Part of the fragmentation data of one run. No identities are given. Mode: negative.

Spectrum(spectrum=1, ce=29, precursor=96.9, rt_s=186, peak_mz=[52.7, 96.7], intensity=[28, 1000])

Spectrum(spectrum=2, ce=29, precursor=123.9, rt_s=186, peak_mz=[59.8, 61.7, 79.0, 79.7, 90.7, 91.9, 92.8, 103.9, 104.8, 106.0, 123.9], intensity=[17, 1000, 102, 561, 13, 14, 11, 25, 58, 10, 298])

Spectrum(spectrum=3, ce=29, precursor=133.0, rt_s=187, peak_mz=[114.8, 132.9], intensity=[23, 1000])

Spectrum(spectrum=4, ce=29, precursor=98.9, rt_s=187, peak_mz=[54.7, 84.9, 98.7], intensity=[34, 1, 1000])

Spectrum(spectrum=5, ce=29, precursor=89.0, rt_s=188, peak_mz=[60.0, 70.9, 74.9, 88.8], intensity=[1, 2, 3, 1000])

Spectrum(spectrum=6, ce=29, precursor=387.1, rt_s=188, peak_mz=[113.0, 118.8, 122.9, 124.8, 130.8, 142.8, 148.8, 158.9, 160.9, 163.0, 178.8, 189.1, 207.0, 225.0, 308.9, 325.4, 328.9, 369.1], intensity=[29, 52, 22, 29, 23, 116, 14, 68, 1000, 13, 520, 56, 556, 390, 20, 10, 31, 59])

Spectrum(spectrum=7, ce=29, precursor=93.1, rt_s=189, peak_mz=[74.0, 92.8], intensity=[4, 1000])

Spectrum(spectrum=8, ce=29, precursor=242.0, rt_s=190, peak_mz=[225.0, 226.0], intensity=[1000, 41])

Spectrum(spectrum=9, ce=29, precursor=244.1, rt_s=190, peak_mz=[225.8, 226.9, 227.9], intensity=[81, 1000, 63])

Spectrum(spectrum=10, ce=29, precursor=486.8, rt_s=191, peak_mz=[224.9, 226.9, 242.0, 243.8], intensity=[48, 49, 1000, 983])

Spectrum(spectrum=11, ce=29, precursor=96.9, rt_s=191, peak_mz=[52.7, 96.7], intensity=[25, 1000])

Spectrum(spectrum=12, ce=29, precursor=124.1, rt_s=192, peak_mz=[59.7, 61.8, 79.6, 80.7, 91.0, 91.8, 92.8, 95.0, 103.9, 104.8, 105.9, 123.9], intensity=[32, 1000, 797, 20, 28, 21, 13, 12, 27, 92, 39, 339])

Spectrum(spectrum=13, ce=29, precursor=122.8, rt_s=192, peak_mz=[59.8, 77.9, 93.9, 103.7, 122.8], intensity=[33, 44, 21, 43, 1000])

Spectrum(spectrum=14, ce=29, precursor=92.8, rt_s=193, peak_mz=[91.9, 92.8], intensity=[102, 1000])

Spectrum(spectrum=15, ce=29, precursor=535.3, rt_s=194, peak_mz=[435.2, 503.3, 504.3, 517.3], intensity=[25, 1000, 160, 86])

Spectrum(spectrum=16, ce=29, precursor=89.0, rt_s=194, peak_mz=[74.9, 75.9, 88.7], intensity=[2, 1, 1000])

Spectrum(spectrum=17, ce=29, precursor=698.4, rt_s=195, peak_mz=[666.4, 667.3], intensity=[1000, 245])

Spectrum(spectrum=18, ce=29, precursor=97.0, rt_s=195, peak_mz=[52.8, 66.0, 66.9, 96.7], intensity=[28, 1, 1, 1000])

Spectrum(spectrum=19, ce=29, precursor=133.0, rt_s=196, peak_mz=[100.9, 114.7, 133.0], intensity=[6, 26, 1000])

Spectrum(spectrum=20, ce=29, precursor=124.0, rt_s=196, peak_mz=[59.9, 61.7, 79.2, 79.8, 91.8, 103.8, 105.0, 106.0, 123.8], intensity=[14, 1000, 230, 515, 17, 14, 64, 14, 360])

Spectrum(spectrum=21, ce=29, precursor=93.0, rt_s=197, peak_mz=[92.0, 92.8], intensity=[140, 1000])

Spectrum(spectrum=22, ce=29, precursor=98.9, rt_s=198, peak_mz=[54.7, 98.7], intensity=[36, 1000])

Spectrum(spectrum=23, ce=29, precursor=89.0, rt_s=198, peak_mz=[74.9, 88.7], intensity=[4, 1000])

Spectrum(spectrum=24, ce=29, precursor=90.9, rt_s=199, peak_mz=[75.0, 90.7], intensity=[1, 1000])

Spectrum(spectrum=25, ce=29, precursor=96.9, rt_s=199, peak_mz=[52.8, 96.7], intensity=[22, 1000])

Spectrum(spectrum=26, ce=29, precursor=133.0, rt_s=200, peak_mz=[86.9, 100.9, 113.9, 114.8, 132.9], intensity=[7, 7, 5, 79, 1000])

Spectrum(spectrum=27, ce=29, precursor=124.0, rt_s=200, peak_mz=[59.7, 61.6, 79.1, 79.8, 90.8, 91.9, 96.9, 103.9, 104.9, 123.8], intensity=[24, 1000, 259, 468, 27, 15, 13, 20, 38, 333])

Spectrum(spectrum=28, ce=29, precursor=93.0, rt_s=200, peak_mz=[90.9, 92.7], intensity=[4, 1000])

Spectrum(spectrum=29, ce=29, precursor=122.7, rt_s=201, peak_mz=[58.8, 59.8, 77.8, 90.8, 103.6, 104.8, 122.8], intensity=[39, 42, 63, 32, 38, 24, 1000])

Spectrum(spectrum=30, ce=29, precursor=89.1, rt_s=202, peak_mz=[70.9, 88.8], intensity=[1, 1000])

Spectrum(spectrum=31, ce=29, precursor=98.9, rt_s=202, peak_mz=[54.6, 98.6], intensity=[40, 1000])

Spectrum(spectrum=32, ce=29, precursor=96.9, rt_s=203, peak_mz=[52.8, 96.7], intensity=[21, 1000])

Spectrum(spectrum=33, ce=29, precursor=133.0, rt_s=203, peak_mz=[88.9, 114.9, 132.9], intensity=[12, 21, 1000])

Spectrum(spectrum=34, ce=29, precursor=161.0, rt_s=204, peak_mz=[58.8, 70.8, 72.8, 74.7, 81.0, 82.8, 84.8, 87.0, 87.9, 88.8, 96.9, 98.8, 101.0, 102.8, 112.7, 113.7, 114.9, 116.2, 116.8, 117.9, 124.8, 128.9, 129.9, 130.9, 132.8, 142.1, 142.9, 161.0], intensity=[79, 13, 189, 29, 19, 80, 49, 23, 35, 126, 99, 65, 166, 71, 254, 15, 76, 113, 1000, 47, 38, 49, 92, 456, 339, 62, 171, 270])

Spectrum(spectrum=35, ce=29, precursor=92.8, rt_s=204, peak_mz=[91.7, 92.7], intensity=[120, 1000])

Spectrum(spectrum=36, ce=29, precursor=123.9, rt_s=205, peak_mz=[59.9, 61.8, 63.5, 79.7, 90.8, 91.9, 103.7, 104.9, 123.7], intensity=[16, 1000, 12, 783, 52, 19, 12, 46, 402])

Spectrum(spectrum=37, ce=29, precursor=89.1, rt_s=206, peak_mz=[58.9, 70.9, 88.8], intensity=[1, 1, 1000])

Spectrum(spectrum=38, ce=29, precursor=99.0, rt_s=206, peak_mz=[54.7, 98.7], intensity=[59, 1000])

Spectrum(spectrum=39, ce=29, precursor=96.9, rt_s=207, peak_mz=[52.7, 96.8], intensity=[26, 1000])

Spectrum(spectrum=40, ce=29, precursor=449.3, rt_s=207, peak_mz=[138.9, 167.0, 211.0, 238.9, 240.9, 241.9, 256.9, 258.0, 259.0, 329.2], intensity=[12, 19, 16, 182, 1000, 64, 634, 51, 40, 11])

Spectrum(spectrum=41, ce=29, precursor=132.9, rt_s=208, peak_mz=[88.9, 114.2, 114.9, 132.9], intensity=[14, 10, 23, 1000])

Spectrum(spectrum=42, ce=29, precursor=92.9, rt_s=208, peak_mz=[60.0, 72.9, 74.0, 91.0, 92.7], intensity=[2, 3, 5, 3, 1000])

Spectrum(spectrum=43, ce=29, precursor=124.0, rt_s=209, peak_mz=[59.8, 61.7, 79.5, 80.8, 90.8, 91.8, 103.9, 104.8, 123.8], intensity=[32, 1000, 796, 12, 35, 25, 11, 74, 411])

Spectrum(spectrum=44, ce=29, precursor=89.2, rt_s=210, peak_mz=[74.9, 88.8], intensity=[2, 1000])

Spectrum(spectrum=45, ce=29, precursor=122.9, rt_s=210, peak_mz=[58.8, 59.9, 77.8, 79.0, 79.9, 90.9, 103.1, 103.8, 104.8, 122.8], intensity=[30, 41, 82, 7, 19, 11, 14, 36, 51, 1000])

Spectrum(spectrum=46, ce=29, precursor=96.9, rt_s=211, peak_mz=[52.7, 96.7], intensity=[30, 1000])

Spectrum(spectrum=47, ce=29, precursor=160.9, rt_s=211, peak_mz=[58.7, 70.8, 72.8, 82.9, 84.9, 85.9, 86.8, 88.9, 96.7, 98.8, 100.0, 100.7, 101.9, 102.8, 112.8, 114.7, 115.7, 116.7, 125.0, 129.0, 130.1, 130.8, 132.1, 132.8, 133.9, 142.0, 142.9, 160.9], intensity=[80, 21, 200, 94, 76, 24, 65, 157, 223, 28, 41, 298, 16, 39, 245, 83, 28, 1000, 27, 48, 112, 529, 51, 450, 20, 16, 159, 324])

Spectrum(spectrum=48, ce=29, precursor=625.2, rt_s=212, peak_mz=[397.3, 415.3, 607.3], intensity=[259, 43, 1000])

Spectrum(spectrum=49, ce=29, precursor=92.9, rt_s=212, peak_mz=[91.8, 92.8], intensity=[112, 1000])

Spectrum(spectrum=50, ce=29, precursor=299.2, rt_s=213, peak_mz=[94.8, 96.8, 136.9, 138.9, 142.9, 148.9, 154.9, 157.0, 165.0, 167.1, 181.0, 182.2, 183.1, 184.1, 193.0, 199.0, 201.0, 202.2, 211.0, 219.1, 220.1, 230.0, 237.1, 263.2, 264.2, 279.2, 281.2, 282.2], intensity=[31, 102, 32, 82, 267, 199, 133, 44, 147, 38, 314, 56, 711, 88, 131, 69, 1000, 77, 186, 314, 45, 36, 44, 587, 98, 29, 416, 77])

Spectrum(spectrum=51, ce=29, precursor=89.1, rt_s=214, peak_mz=[58.9, 88.7], intensity=[1, 1000])

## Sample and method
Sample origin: Nicotiana tabacum
Preparation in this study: Lyophilized leaf (6 mg) extracted in methanol with recovery standards on a MicroLab STAR system; split for LC and GC. LC-MS on Thermo LTQ in positive and negative ion modes.
Sample: material: leaf; method: LC-MS negative ion mode, Thermo LTQ; strain: White Burley
Title: M-CMV infected Nicotiana tabacum
Repository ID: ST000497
